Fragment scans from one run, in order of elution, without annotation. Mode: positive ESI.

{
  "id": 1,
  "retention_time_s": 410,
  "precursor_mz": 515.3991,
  "peak_list": [[82.0777, 616], [109.1033, 718], [112.0255, 883], [131.0030, 1376], [142.0343, 637], [149.0155, 534], [187.0757, 513], [189.0683, 493], [210.0714, 513], [223.0579, 595], [227.0528, 595], [231.1509, 1171], [262.1849, 513], [312.1925, 760], [313.2067, 2218], [331.2120, 2341], [332.2180, 534], [341.1762, 616], [348.8728, 472], [350.2109, 780], [350.2565, 10000], [350.3428, 493], [350.7549, 3450], [351.2587, 493], [352.2558, 677], [359.2546, 472], [359.7629, 1171], [385.2869, 780], [387.2367, 1109], [401.1375, 493], [405.2523, 513], [415.2376, 534], [462.7635, 534], [473.2967, 493], [474.2914, 493], [515.3915, 2854]]
}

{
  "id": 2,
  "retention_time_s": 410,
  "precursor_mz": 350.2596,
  "peak_list": [[78.0185, 1538], [81.0692, 2393], [85.1041, 897], [106.0703, 940], [112.0278, 1239], [117.0248, 1453], [119.0837, 1282], [131.0046, 1196], [142.0496, 1367], [149.0151, 2136], [149.0937, 812], [152.0685, 983], [170.0786, 854], [174.9937, 1025], [200.0581, 1068], [222.1489, 1239], [231.1420, 2179], [256.2644, 983], [267.2781, 1282], [273.9479, 1196], [279.1018, 1196], [295.1860, 1709], [300.1764, 1154], [306.8912, 940], [308.1988, 2949], [311.1501, 854], [313.2125, 2693], [313.2705, 1837], [314.2091, 1068], [316.1087, 1154], [324.0836, 983], [327.1728, 1794], [331.2138, 3547], [332.2196, 2222], [348.2711, 1410], [350.2597, 10000]]
}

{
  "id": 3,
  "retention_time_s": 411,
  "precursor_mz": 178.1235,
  "peak_list": [[91.0524, 722], [101.0038, 1166], [109.0768, 611], [119.0483, 1166], [159.9685, 667], [178.1245, 10000]]
}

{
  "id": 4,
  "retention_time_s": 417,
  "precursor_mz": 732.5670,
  "peak_list": [[184.0733, 475], [244.1513, 233], [339.2225, 340], [376.2729, 1316], [376.7759, 666], [379.2819, 10000], [380.2848, 1504], [554.4202, 681], [554.9241, 521]]
}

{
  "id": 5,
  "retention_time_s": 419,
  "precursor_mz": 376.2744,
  "peak_list": [[80.0588, 482], [93.0681, 540], [95.0838, 462], [111.1151, 886], [112.0282, 3911], [112.9136, 501], [121.0337, 1176], [121.0961, 655], [131.0017, 1715], [132.0105, 405], [149.0129, 385], [167.0228, 597], [175.1065, 482], [183.2118, 520], [207.1352, 1715], [244.1456, 1214], [247.2425, 1079], [265.2530, 1599], [294.0882, 385], [314.3797, 925], [321.2118, 1098], [327.8878, 366], [338.0952, 867], [339.2162, 3486], [339.2889, 1830], [340.2176, 443], [340.2929, 443], [346.1372, 462], [349.3037, 424], [353.1861, 540], [356.1007, 385], [357.2304, 1194], [358.2312, 1060], [374.1089, 597], [374.2061, 790], [376.2733, 10000]]
}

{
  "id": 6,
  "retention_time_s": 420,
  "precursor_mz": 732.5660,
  "peak_list": [[184.0734, 1906], [244.1518, 282], [376.2753, 760], [376.7742, 522], [379.2818, 10000], [380.2858, 1099], [554.4190, 826], [554.9241, 515], [732.5557, 435]]
}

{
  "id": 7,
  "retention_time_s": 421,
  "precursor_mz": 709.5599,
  "peak_list": [[112.0240, 342], [184.0737, 6431], [349.2190, 218], [352.1530, 301], [353.2668, 10000], [354.2703, 986], [363.2556, 213], [363.7631, 275], [366.7090, 213], [376.2741, 384], [376.7743, 348], [379.2813, 6118], [380.2858, 1598], [541.4044, 457], [554.4233, 342], [706.5391, 1826], [707.5355, 1277], [707.6133, 332]]
}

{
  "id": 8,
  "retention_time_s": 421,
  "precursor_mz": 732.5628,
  "peak_list": [[184.0727, 4141], [185.0782, 212], [244.1464, 211], [376.2717, 357], [376.7776, 324], [379.2812, 10000], [380.2844, 1436], [554.4182, 295], [732.5562, 1084]]
}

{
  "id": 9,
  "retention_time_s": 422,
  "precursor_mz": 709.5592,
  "peak_list": [[124.9992, 262], [184.0735, 6270], [185.0810, 273], [245.0776, 217], [265.9708, 212], [350.2107, 312], [351.2249, 312], [353.2041, 245], [353.2652, 9814], [354.2679, 2207], [355.2737, 334], [363.2588, 440], [363.7700, 234], [376.2743, 853], [376.7742, 307], [379.2801, 10000], [380.2860, 2341], [381.2890, 267], [478.3229, 318], [705.3619, 251], [706.5352, 1666], [707.4428, 212], [707.4942, 267], [707.5430, 1355]]
}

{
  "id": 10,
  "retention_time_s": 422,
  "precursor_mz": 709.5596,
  "peak_list": [[124.9975, 207], [184.0739, 6919], [185.0752, 489], [313.2788, 436], [350.2189, 213], [350.2608, 207], [351.2281, 234], [353.1961, 388], [353.2667, 10000], [354.2683, 2424], [355.1964, 314], [355.2675, 298], [363.2659, 245], [364.2684, 298], [376.2763, 213], [379.1953, 292], [379.2835, 9307], [380.2851, 2095], [381.2933, 234], [435.7960, 255], [528.4013, 239], [541.4135, 314], [541.9149, 234], [706.5394, 1829], [707.4576, 213], [707.5454, 378]]
}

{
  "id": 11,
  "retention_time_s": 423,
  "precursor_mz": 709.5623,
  "peak_list": [[124.9985, 350], [184.0738, 3486], [185.0784, 375], [339.2145, 361], [353.2673, 8369], [354.0831, 379], [354.2682, 2018], [363.2672, 269], [363.7701, 248], [376.2784, 340], [379.1726, 212], [379.2809, 10000], [380.2839, 2277], [541.4088, 280], [706.5361, 2096], [707.5418, 726]]
}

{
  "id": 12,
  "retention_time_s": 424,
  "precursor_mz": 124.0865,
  "peak_list": [[90.0207, 1381], [124.0872, 10000]]
}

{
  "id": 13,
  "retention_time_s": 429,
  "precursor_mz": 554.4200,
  "peak_list": [[131.0015, 616], [149.0109, 218], [207.1342, 545], [223.0469, 454], [244.1509, 985], [265.2560, 215], [321.2106, 363], [339.2207, 1742], [339.2852, 211], [340.2223, 327], [357.2263, 630], [369.3397, 310], [376.2740, 10000], [376.7754, 4497], [377.2736, 753], [377.7750, 408], [379.2948, 232], [396.7890, 232], [554.4202, 3152]]
}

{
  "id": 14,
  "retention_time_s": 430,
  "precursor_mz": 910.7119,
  "peak_list": [[149.0137, 235], [223.0494, 548], [244.1532, 654], [265.2489, 262], [283.0209, 599], [321.2102, 509], [339.2197, 896], [339.2887, 254], [340.2239, 474], [376.2729, 10000], [376.7752, 3550], [377.2804, 939], [377.7794, 270], [551.3915, 215], [554.4198, 5454], [554.9222, 3733], [555.4224, 1385], [555.9406, 489], [651.5369, 368]]
}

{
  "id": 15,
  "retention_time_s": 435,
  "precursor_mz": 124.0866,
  "peak_list": [[123.0553, 912], [123.0906, 1257], [123.1188, 324], [123.9977, 1116], [124.0862, 10000], [124.1409, 264]]
}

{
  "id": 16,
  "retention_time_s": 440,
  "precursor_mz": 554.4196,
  "peak_list": [[92.0578, 344], [97.1021, 547], [103.0233, 385], [109.0993, 466], [131.0009, 506], [139.8274, 294], [149.0163, 577], [167.1840, 294], [201.0693, 283], [207.1343, 567], [223.0478, 1519], [244.1505, 881], [281.2982, 314], [321.2115, 718], [322.2149, 395], [339.2241, 1943], [340.2263, 536], [352.3866, 283], [357.2346, 476], [358.2413, 547], [369.3358, 607], [376.2715, 10000], [376.7294, 374], [376.7739, 4717], [377.2803, 1164], [378.2717, 526], [378.7721, 324], [379.7198, 496], [396.2499, 415], [396.7857, 658], [412.7881, 334], [413.2641, 617], [423.7643, 283], [536.3358, 294], [537.3615, 344], [554.4260, 3137]]
}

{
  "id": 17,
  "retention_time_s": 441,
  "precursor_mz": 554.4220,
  "peak_list": [[83.0850, 367], [97.1006, 523], [112.9887, 323], [131.0025, 656], [146.9825, 334], [167.0211, 323], [179.0376, 445], [207.1863, 445], [216.1337, 323], [223.0517, 423], [240.0197, 334], [244.1495, 2024], [247.2586, 378], [249.1477, 345], [269.1446, 311], [279.1310, 389], [321.2105, 545], [322.2197, 590], [337.1169, 334], [339.2209, 3003], [357.2281, 1680], [376.2393, 1401], [376.2746, 10000], [376.7726, 3972], [377.2727, 1012], [377.7820, 823], [379.2769, 412], [395.2437, 601], [413.2303, 345], [413.2674, 423], [413.3067, 456], [413.7359, 323], [438.7502, 400], [476.1965, 334], [552.4907, 578], [554.4272, 2047]]
}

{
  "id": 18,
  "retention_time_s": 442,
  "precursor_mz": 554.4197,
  "peak_list": [[95.0882, 419], [123.0294, 357], [135.1133, 431], [149.1296, 382], [182.0076, 419], [198.0676, 345], [200.1519, 419], [216.1403, 616], [223.0494, 357], [242.0373, 370], [244.1213, 345], [244.1503, 1897], [245.1442, 345], [253.1590, 394], [262.0183, 579], [321.2159, 813], [332.1487, 419], [337.2008, 382], [339.2199, 2426], [339.2908, 382], [340.2229, 603], [357.2393, 850], [369.3294, 357], [369.3507, 419], [376.1980, 370], [376.2755, 10000], [376.7784, 4421], [377.2801, 1675], [395.2503, 702], [411.2683, 591], [412.7753, 394], [413.2708, 640], [414.7616, 603], [449.3062, 665], [478.3276, 382], [554.4155, 1194]]
}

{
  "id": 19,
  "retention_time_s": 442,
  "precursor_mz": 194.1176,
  "peak_list": [[124.0755, 833], [135.0461, 2708], [161.9640, 1000], [172.9559, 709], [194.1156, 10000]]
}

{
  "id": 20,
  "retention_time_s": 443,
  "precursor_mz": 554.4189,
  "peak_list": [[109.0982, 684], [114.0907, 586], [126.0306, 586], [139.1110, 527], [149.0184, 625], [151.1532, 723], [244.1494, 781], [249.1470, 605], [283.1238, 527], [339.1855, 586], [339.2273, 2227], [339.2661, 488], [339.2926, 1230], [340.2238, 664], [343.1958, 547], [357.2307, 1074], [358.1427, 527], [358.2296, 859], [361.2016, 586], [369.3379, 1367], [376.2717, 10000], [376.3097, 566], [376.4089, 605], [376.7742, 6719], [377.2836, 605], [379.9815, 566], [380.1857, 527], [413.2654, 996], [414.2614, 684], [431.2244, 547], [478.3420, 508], [530.9855, 586], [536.3310, 703], [543.4027, 527], [552.3485, 625], [554.4194, 1680]]
}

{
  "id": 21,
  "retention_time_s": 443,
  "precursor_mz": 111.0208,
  "peak_list": [[80.0017, 3196], [82.9973, 2869], [87.0036, 7622], [88.0045, 5903], [89.0047, 1476], [92.8806, 1968], [96.0086, 10000], [97.0083, 8276], [97.0281, 1803], [98.9774, 2869], [99.0166, 6641], [106.0111, 1394]]
}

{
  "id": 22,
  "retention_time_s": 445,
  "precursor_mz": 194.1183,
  "peak_list": [[135.0431, 3115], [136.0490, 1107], [151.9352, 657], [167.0690, 623], [171.0666, 1177], [194.1198, 10000]]
}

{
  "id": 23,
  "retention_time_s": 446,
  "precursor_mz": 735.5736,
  "peak_list": [[184.0734, 10000], [185.0750, 456], [186.0789, 310], [379.2218, 219], [379.2818, 7188], [380.2858, 1431], [381.2861, 263], [732.5571, 4482], [733.5561, 2057], [733.6209, 251], [735.5713, 1021]]
}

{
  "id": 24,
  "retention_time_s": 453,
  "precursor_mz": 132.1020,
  "peak_list": [[86.0044, 7892], [88.0043, 9475], [90.9080, 4471], [97.0270, 7104], [98.0135, 8942], [111.0189, 7367], [112.0070, 10000], [113.9583, 6050], [120.0234, 7892]]
}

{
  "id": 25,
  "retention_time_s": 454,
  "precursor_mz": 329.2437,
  "peak_list": [[82.9276, 6389], [85.1031, 6111], [93.0720, 10000], [107.0844, 5278], [109.0996, 5556], [111.0043, 7222], [123.1183, 7222], [133.9278, 8056], [140.0023, 8889], [171.1142, 8889], [173.0978, 4722], [179.1809, 8056], [201.1557, 6944], [209.1540, 5278], [239.0903, 4722], [246.1947, 3333], [247.1664, 6667], [249.1422, 4444], [268.0969, 3333], [271.0616, 5556], [271.1287, 6389], [285.2192, 7500], [286.3092, 6389], [289.2233, 4722], [314.0667, 3889], [314.0970, 6111], [327.2646, 3333]]
}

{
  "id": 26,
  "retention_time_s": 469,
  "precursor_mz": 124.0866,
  "peak_list": [[123.0426, 1292], [123.0907, 2756], [124.0404, 1094], [124.0876, 10000]]
}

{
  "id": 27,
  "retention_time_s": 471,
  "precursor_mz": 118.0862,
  "peak_list": [[116.9742, 1104], [117.1092, 736], [118.0861, 10000]]
}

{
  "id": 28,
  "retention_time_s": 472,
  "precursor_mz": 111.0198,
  "peak_list": [[79.0012, 1449], [82.0652, 1957], [83.0712, 2391], [87.0040, 10000], [88.0059, 3333], [88.0238, 1957], [89.0025, 2463], [96.0123, 8188], [98.0038, 1812], [99.0110, 4639], [100.0170, 4348], [106.0170, 6230]]
}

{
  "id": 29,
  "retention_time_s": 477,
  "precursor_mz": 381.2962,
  "peak_list": [[126.9515, 467], [140.9810, 307], [145.0158, 496], [153.9888, 365], [155.0365, 321], [156.9967, 511], [167.0257, 350], [169.0217, 394], [171.0070, 540], [173.0040, 380], [173.9959, 394], [174.9908, 745], [181.0540, 540], [186.0226, 409], [189.0056, 453], [190.9724, 350], [191.0425, 453], [211.0199, 365], [215.0403, 453], [217.0386, 496], [229.0507, 350], [295.1213, 336], [297.2126, 350], [313.2129, 336], [331.2092, 686], [337.1728, 496], [339.1861, 613], [340.1873, 1182], [341.1624, 409], [341.1777, 409], [356.1965, 715], [357.1979, 1154], [358.1948, 336], [359.1825, 321], [379.1942, 438], [381.2989, 10000]]
}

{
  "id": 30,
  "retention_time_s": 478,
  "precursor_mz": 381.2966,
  "peak_list": [[84.0362, 257], [112.9923, 225], [143.0001, 385], [155.0353, 225], [157.0188, 297], [168.0677, 249], [174.0344, 321], [174.9881, 570], [176.9958, 337], [181.0540, 273], [183.0370, 305], [185.0084, 345], [187.0099, 353], [191.0033, 506], [199.0244, 385], [200.0172, 217], [203.0312, 530], [205.0214, 426], [223.1018, 353], [241.0528, 297], [245.0919, 209], [253.0764, 538], [269.0849, 265], [313.2008, 442], [331.2273, 265], [335.1461, 289], [337.1540, 337], [339.1760, 1076], [341.1744, 418], [355.1922, 313], [356.1950, 257], [357.1916, 1920], [359.1898, 795], [379.2285, 313], [379.2674, 466], [381.2971, 10000]]
}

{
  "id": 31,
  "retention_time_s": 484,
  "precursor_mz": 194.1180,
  "peak_list": [[135.0454, 2402], [181.0843, 652], [194.1198, 10000]]
}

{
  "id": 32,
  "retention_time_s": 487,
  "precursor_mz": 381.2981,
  "peak_list": [[100.9997, 433], [130.9980, 297], [134.9994, 297], [140.9925, 309], [143.0169, 458], [154.9841, 309], [161.0105, 285], [165.0207, 297], [169.0175, 297], [173.7860, 396], [179.0926, 297], [185.0082, 309], [185.0270, 297], [186.9745, 285], [188.9604, 359], [189.0051, 297], [191.0077, 309], [195.0660, 334], [198.9735, 285], [199.0518, 309], [211.0551, 309], [213.0379, 285], [221.0733, 297], [227.0657, 309], [239.0513, 594], [253.0734, 755], [287.1545, 446], [321.2119, 359], [339.1873, 557], [341.1798, 421], [357.1920, 1881], [358.1877, 371], [359.1828, 730], [379.1770, 421], [379.2934, 309], [381.2981, 10000]]
}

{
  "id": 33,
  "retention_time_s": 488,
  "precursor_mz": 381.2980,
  "peak_list": [[143.0030, 478], [148.9884, 303], [154.0865, 291], [156.9779, 291], [159.0112, 361], [161.0033, 350], [169.0372, 454], [173.0181, 396], [174.9885, 361], [176.9836, 396], [179.0994, 315], [183.0354, 350], [184.0697, 559], [185.0060, 408], [185.0449, 291], [189.0049, 688], [189.9638, 326], [195.0672, 373], [199.0026, 443], [201.0060, 501], [202.9957, 641], [213.0479, 303], [221.0497, 361], [223.0715, 396], [223.1008, 350], [321.2188, 338], [338.1812, 350], [339.1835, 1142], [341.1712, 501], [352.1824, 315], [357.1930, 1714], [358.1946, 723], [359.1928, 1456], [363.2336, 408], [379.2862, 303], [381.2965, 10000]]
}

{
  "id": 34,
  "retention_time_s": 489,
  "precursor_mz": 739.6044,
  "peak_list": [[98.9828, 403], [184.0730, 4011], [185.0776, 1222], [204.0889, 205], [239.2491, 304], [251.1536, 226], [285.9133, 240], [329.9023, 219], [337.2079, 205], [339.2907, 346], [381.2379, 275], [381.2958, 10000], [382.3004, 1737], [383.3083, 459], [424.0002, 268], [457.2142, 233], [484.2910, 318], [598.5416, 205], [599.3112, 219], [601.5181, 261], [602.4840, 318], [668.3348, 233], [697.4922, 275], [735.5876, 473], [736.5788, 678], [737.4808, 403], [737.5737, 297]]
}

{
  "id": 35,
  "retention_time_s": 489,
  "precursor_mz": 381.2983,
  "peak_list": [[86.0946, 439], [129.0561, 476], [132.9977, 494], [142.9846, 421], [145.1041, 439], [158.9993, 458], [167.0002, 458], [174.9880, 714], [181.0514, 952], [186.9782, 421], [187.0015, 659], [189.0032, 787], [191.9871, 476], [195.0635, 549], [205.0195, 513], [208.0493, 421], [210.0495, 494], [210.0869, 842], [219.1249, 421], [246.1017, 421], [256.0478, 458], [269.1045, 531], [326.2411, 531], [335.1477, 439], [337.1821, 421], [339.1824, 2913], [340.1820, 769], [341.0833, 494], [352.9752, 439], [355.1880, 549], [356.1960, 897], [357.1934, 2161], [358.2019, 604], [359.1820, 1007], [360.2068, 476], [381.2972, 10000]]
}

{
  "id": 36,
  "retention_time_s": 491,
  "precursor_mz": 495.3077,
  "peak_list": [[140.0677, 857], [154.9928, 405], [184.0709, 667], [204.9185, 476], [269.0853, 381], [273.0305, 524], [283.1642, 643], [301.1684, 524], [397.3624, 262], [399.2351, 500], [418.9995, 405], [421.2861, 381], [425.3264, 381], [449.2491, 333], [453.0999, 476], [480.3604, 357], [481.7929, 428], [489.5746, 428], [492.3542, 452], [492.5098, 357], [493.2474, 595], [493.3860, 357], [493.4423, 381], [495.3088, 10000]]
}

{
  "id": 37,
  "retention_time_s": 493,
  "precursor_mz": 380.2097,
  "peak_list": [[97.1037, 1808], [127.1156, 1808], [142.9996, 2598], [145.0195, 1638], [174.9904, 2937], [181.0510, 1921], [184.0732, 1526], [184.9888, 2881], [189.0059, 7402], [191.0035, 1356], [195.0756, 1808], [199.0330, 1356], [203.0253, 2712], [213.0086, 1864], [213.7498, 1356], [226.0509, 1356], [241.0807, 1864], [251.0501, 1808], [255.0665, 1412], [264.2711, 2485], [269.1047, 1299], [301.1452, 2203], [327.1755, 1694], [333.1490, 2598], [335.1749, 2317], [337.1817, 3220], [339.1764, 5591], [341.0881, 1469], [341.1711, 1356], [347.7807, 2090], [352.1618, 1638], [355.1044, 1356], [355.1957, 7852], [357.1885, 10000], [358.1924, 2542], [359.1933, 7007]]
}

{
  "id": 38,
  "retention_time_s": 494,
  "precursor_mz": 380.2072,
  "peak_list": [[109.1030, 1138], [131.0000, 1090], [143.0016, 1991], [146.9985, 1516], [150.9816, 1138], [153.0155, 1138], [170.9937, 1138], [174.9881, 3081], [181.0437, 1564], [184.0737, 1138], [185.0062, 1943], [190.0136, 1707], [190.9983, 1090], [217.0365, 1848], [221.0856, 1090], [223.0965, 2275], [253.0495, 1232], [267.0830, 1279], [295.0944, 1090], [332.1050, 1801], [336.1665, 2228], [337.1829, 2559], [339.1825, 1896], [340.9636, 1801], [341.1513, 1375], [341.1774, 1279], [354.1745, 1564], [355.1815, 2369], [356.1915, 1707], [356.4294, 1138], [357.1930, 10000], [357.2446, 1232], [358.2029, 1611], [359.1908, 3601], [369.7654, 1754], [380.2125, 2369]]
}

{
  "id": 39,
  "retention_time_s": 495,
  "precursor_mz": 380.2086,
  "peak_list": [[132.9958, 2000], [142.9956, 1538], [156.0165, 1923], [157.0108, 1538], [168.0645, 1538], [169.0205, 1692], [170.9738, 1846], [173.0474, 1538], [174.9908, 5923], [184.9866, 2922], [189.0008, 4231], [190.9958, 1538], [194.0027, 2307], [195.0703, 2307], [203.0202, 4385], [217.0102, 1923], [256.0722, 1923], [260.0934, 2615], [291.1602, 1923], [301.1487, 1923], [312.3279, 1846], [335.1703, 2461], [336.1631, 1769], [337.1674, 3845], [337.6816, 2847], [338.1924, 1692], [339.1333, 2230], [339.1846, 5923], [341.1800, 3923], [355.1891, 2461], [356.1906, 5693], [357.0829, 1615], [357.2005, 10000], [359.1892, 3462], [369.2177, 1769], [378.1536, 1692]]
}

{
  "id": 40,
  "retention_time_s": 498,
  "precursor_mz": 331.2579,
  "peak_list": [[130.0874, 717], [214.8723, 410], [235.2352, 1126], [240.2677, 682], [265.2520, 614], [266.9465, 546], [284.2629, 682], [289.1317, 887], [290.8792, 922], [311.0784, 1536], [314.0836, 3721], [319.6685, 580], [326.9052, 717], [327.2132, 478], [331.2591, 10000]]
}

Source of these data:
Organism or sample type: Mus musculus
Instrument: maXis
Study: CalTech murine model autism study
Repository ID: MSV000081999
